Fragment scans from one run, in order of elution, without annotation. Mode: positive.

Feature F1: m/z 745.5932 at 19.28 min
{109.098, 3%}
{150.133, 4%}
{195.001, 8%}
{252.267, 1%}
{264.266, 11%}
{265.274, 8%}
{367.208, 2%}
{377.300, 2%}
{641.379, 1%}
{641.567, 4%}
{701.601, 40%}
{701.660, 4%}
{709.638, 4%}
{717.231, 2%}
{727.438, 3%}
{745.594, 100%}

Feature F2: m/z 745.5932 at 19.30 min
{121.100, 3%}
{123.040, 5%}
{135.078, 7%}
{195.003, 10%}
{195.173, 6%}
{223.068, 7%}
{264.266, 32%}
{335.217, 7%}
{347.293, 6%}
{349.203, 1%}
{353.188, 7%}
{397.308, 5%}
{435.347, 3%}
{486.506, 9%}
{489.291, 4%}
{547.331, 11%}
{683.591, 7%}
{701.600, 61%}
{709.632, 7%}
{745.592, 100%}

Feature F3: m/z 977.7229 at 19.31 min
{165.090, 8%}
{265.251, 3%}
{311.096, 5%}
{321.325, 12%}
{335.185, 6%}
{353.227, 9%}
{385.219, 12%}
{459.276, 7%}
{661.465, 4%}
{788.604, 4%}
{960.655, 6%}
{967.071, 3%}
{977.718, 100%}

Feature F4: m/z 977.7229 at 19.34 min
{139.110, 3%}
{276.166, 12%}
{339.287, 6%}
{353.232, 14%}
{412.148, 2%}
{501.471, 3%}
{529.416, 8%}
{578.372, 7%}
{592.382, 14%}
{603.535, 11%}
{647.482, 8%}
{721.482, 7%}
{977.727, 100%}

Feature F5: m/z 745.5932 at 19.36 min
{121.103, 24%}
{123.113, 14%}
{184.072, 12%}
{195.000, 100%}
{204.180, 13%}
{265.272, 24%}
{307.193, 4%}
{313.270, 33%}
{322.132, 13%}
{325.216, 24%}
{335.182, 23%}
{341.212, 12%}
{463.308, 19%}
{467.305, 34%}
{523.415, 14%}

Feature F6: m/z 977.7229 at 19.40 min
{140.113, 12%}
{327.158, 3%}
{353.232, 13%}
{404.347, 18%}
{647.474, 22%}
{649.469, 9%}
{693.624, 6%}
{697.588, 2%}
{743.013, 23%}
{841.439, 7%}
{977.725, 100%}

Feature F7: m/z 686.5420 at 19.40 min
{102.057, 22%}
{105.069, 6%}
{147.065, 21%}
{227.140, 7%}
{281.057, 7%}
{283.056, 6%}
{348.157, 14%}
{350.122, 13%}
{356.144, 26%}
{444.319, 71%}
{592.507, 10%}
{686.540, 100%}

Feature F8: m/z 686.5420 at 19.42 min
{109.101, 24%}
{109.111, 6%}
{244.200, 8%}
{283.045, 8%}
{289.137, 5%}
{302.203, 3%}
{370.373, 5%}
{402.258, 7%}
{444.318, 59%}
{463.383, 14%}
{572.468, 9%}
{686.541, 100%}

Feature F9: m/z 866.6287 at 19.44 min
{203.135, 4%}
{247.236, 3%}
{339.281, 16%}
{464.306, 5%}
{555.262, 5%}
{555.407, 5%}
{605.546, 4%}
{804.636, 10%}
{848.635, 6%}
{866.627, 100%}

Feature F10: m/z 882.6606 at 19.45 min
{107.085, 12%}
{109.025, 12%}
{317.186, 6%}
{320.154, 4%}
{516.313, 17%}
{547.396, 28%}
{882.661, 100%}

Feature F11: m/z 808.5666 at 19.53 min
{117.070, 11%}
{329.192, 8%}
{461.435, 5%}
{467.328, 12%}
{808.569, 100%}

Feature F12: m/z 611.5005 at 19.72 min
{111.044, 11%}
{111.114, 11%}
{114.064, 11%}
{125.092, 9%}
{125.132, 6%}
{135.118, 3%}
{151.109, 4%}
{154.094, 6%}
{165.090, 100%}
{189.127, 7%}
{202.101, 6%}
{203.105, 13%}
{205.120, 12%}
{217.121, 64%}
{272.176, 6%}
{315.189, 10%}
{325.251, 8%}

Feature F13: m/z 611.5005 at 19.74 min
{111.045, 18%}
{111.114, 15%}
{135.118, 15%}
{142.128, 40%}
{144.091, 25%}
{165.091, 52%}
{167.144, 12%}
{169.155, 8%}
{187.109, 12%}
{188.118, 9%}
{203.106, 24%}
{217.122, 100%}
{267.999, 4%}
{271.173, 11%}
{303.236, 6%}
{327.190, 25%}

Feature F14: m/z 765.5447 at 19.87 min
{101.021, 11%}
{102.089, 11%}
{109.104, 15%}
{127.037, 35%}
{144.100, 16%}
{201.075, 16%}
{236.147, 13%}
{283.248, 10%}
{312.237, 27%}
{316.206, 2%}
{325.272, 25%}
{431.203, 13%}
{461.315, 32%}
{483.291, 21%}
{497.299, 2%}
{509.309, 30%}
{523.319, 33%}
{707.597, 5%}
{765.545, 100%}

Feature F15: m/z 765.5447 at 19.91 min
{102.090, 18%}
{102.128, 12%}
{103.129, 14%}
{109.101, 11%}
{145.047, 8%}
{195.003, 11%}
{195.102, 7%}
{243.083, 5%}
{339.287, 17%}
{341.158, 3%}
{347.254, 12%}
{350.377, 12%}
{431.202, 5%}
{458.225, 10%}
{473.442, 2%}
{483.284, 6%}
{497.299, 9%}
{509.311, 12%}
{523.324, 17%}
{691.501, 7%}
{765.546, 100%}

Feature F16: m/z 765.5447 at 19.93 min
{102.090, 100%}
{123.038, 2%}
{181.085, 6%}
{227.182, 7%}
{299.253, 4%}
{325.272, 29%}
{421.418, 3%}
{466.379, 20%}
{483.287, 11%}
{509.306, 35%}
{705.438, 9%}
{747.486, 5%}
{765.547, 89%}

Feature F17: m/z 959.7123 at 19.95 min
{183.136, 4%}
{275.127, 2%}
{313.270, 5%}
{335.221, 5%}
{353.228, 12%}
{359.054, 1%}
{377.078, 4%}
{443.369, 1%}
{589.347, 2%}
{629.485, 3%}
{647.483, 13%}
{648.046, 7%}
{703.466, 14%}
{719.557, 2%}
{831.580, 3%}
{837.653, 1%}
{871.620, 1%}
{959.711, 100%}

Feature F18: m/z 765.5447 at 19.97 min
{102.124, 15%}
{111.114, 8%}
{124.123, 24%}
{187.149, 9%}
{225.076, 11%}
{249.146, 8%}
{311.261, 5%}
{337.233, 7%}
{409.228, 13%}
{421.348, 8%}
{439.208, 11%}
{477.260, 9%}
{483.292, 6%}
{497.299, 7%}
{509.305, 29%}
{607.392, 4%}
{765.550, 100%}

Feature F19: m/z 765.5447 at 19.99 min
{102.089, 64%}
{102.124, 8%}
{107.045, 10%}
{107.106, 11%}
{190.096, 22%}
{203.179, 17%}
{243.083, 5%}
{262.152, 14%}
{334.174, 5%}
{367.336, 24%}
{413.213, 5%}
{481.287, 25%}
{509.312, 31%}
{520.152, 4%}
{523.316, 16%}
{747.420, 3%}
{765.551, 100%}

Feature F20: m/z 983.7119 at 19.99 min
{133.065, 8%}
{156.114, 7%}
{195.148, 4%}
{209.025, 5%}
{223.094, 8%}
{241.141, 11%}
{288.197, 6%}
{295.224, 7%}
{313.185, 3%}
{317.205, 6%}
{319.259, 5%}
{352.253, 14%}
{416.033, 4%}
{441.131, 2%}
{520.397, 7%}
{618.520, 5%}
{645.455, 2%}
{657.505, 5%}
{685.464, 4%}
{705.227, 1%}
{879.675, 4%}
{983.711, 100%}

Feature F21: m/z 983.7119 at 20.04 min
{157.100, 8%}
{167.144, 4%}
{207.030, 4%}
{278.221, 5%}
{282.045, 5%}
{305.167, 8%}
{343.015, 3%}
{349.196, 14%}
{351.254, 14%}
{355.070, 6%}
{375.348, 4%}
{418.038, 3%}
{449.358, 6%}
{480.370, 2%}
{512.454, 2%}
{559.578, 2%}
{655.558, 1%}
{671.506, 4%}
{699.428, 3%}
{754.620, 2%}
{961.488, 4%}
{965.521, 1%}
{983.711, 100%}

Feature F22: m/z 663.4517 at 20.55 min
{126.018, 8%}
{136.060, 9%}
{165.090, 3%}
{193.121, 15%}
{327.079, 7%}
{383.140, 31%}
{405.218, 5%}
{439.202, 82%}
{495.264, 100%}
{529.458, 5%}
{551.324, 15%}
{589.448, 8%}

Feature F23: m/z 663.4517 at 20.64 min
{107.085, 5%}
{197.080, 2%}
{327.083, 10%}
{363.172, 10%}
{383.138, 24%}
{409.214, 5%}
{421.289, 7%}
{439.201, 50%}
{495.266, 100%}
{551.326, 24%}

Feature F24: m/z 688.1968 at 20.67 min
{147.065, 45%}
{148.065, 20%}
{149.063, 25%}
{150.062, 14%}
{178.094, 21%}
{205.198, 29%}
{207.028, 19%}
{208.030, 20%}
{209.030, 37%}
{221.081, 13%}
{222.084, 24%}
{223.077, 52%}
{224.081, 14%}
{265.104, 20%}
{269.000, 21%}
{270.985, 26%}
{282.051, 36%}
{306.170, 23%}
{328.961, 14%}
{341.012, 45%}
{342.017, 57%}
{343.014, 100%}
{344.014, 48%}
{345.012, 41%}
{357.064, 31%}
{357.293, 8%}
{431.092, 22%}
{460.967, 11%}

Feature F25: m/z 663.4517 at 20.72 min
{383.138, 9%}
{439.203, 36%}
{495.264, 100%}
{551.317, 18%}

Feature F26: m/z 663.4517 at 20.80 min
{115.088, 5%}
{251.049, 5%}
{312.103, 4%}
{327.083, 8%}
{361.158, 6%}
{383.138, 18%}
{439.201, 72%}
{495.262, 100%}
{551.328, 15%}
{575.423, 4%}

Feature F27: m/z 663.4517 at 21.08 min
{109.101, 8%}
{123.040, 5%}
{131.082, 4%}
{133.065, 3%}
{136.057, 3%}
{164.915, 4%}
{180.065, 4%}
{181.082, 5%}
{208.176, 3%}
{221.086, 4%}
{244.103, 5%}
{269.241, 3%}
{327.077, 5%}
{383.143, 8%}
{403.203, 4%}
{439.201, 50%}
{495.263, 100%}
{551.327, 13%}

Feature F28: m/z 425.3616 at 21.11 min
{107.086, 36%}
{109.063, 100%}
{123.117, 17%}
{127.074, 44%}
{143.938, 19%}
{173.132, 20%}
{291.153, 12%}
{327.139, 4%}
{351.181, 12%}

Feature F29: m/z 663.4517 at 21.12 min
{137.056, 3%}
{147.120, 4%}
{181.101, 3%}
{195.118, 7%}
{235.134, 4%}
{266.164, 7%}
{327.077, 5%}
{383.137, 18%}
{439.201, 72%}
{495.264, 100%}
{551.327, 19%}

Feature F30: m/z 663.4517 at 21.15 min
{147.116, 10%}
{161.125, 7%}
{327.077, 20%}
{383.141, 14%}
{439.200, 70%}
{495.263, 100%}
{551.328, 32%}

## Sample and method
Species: Oldenlandia diffusa
Mass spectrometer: 6545 Q-TOF LC/MS
Preparation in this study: 50% ethanol extract; LC-Q-TOF (Agilent 6545), positive ion mode, data-dependent acquisition.
Material: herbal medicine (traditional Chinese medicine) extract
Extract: 50% ethanol
Dataset: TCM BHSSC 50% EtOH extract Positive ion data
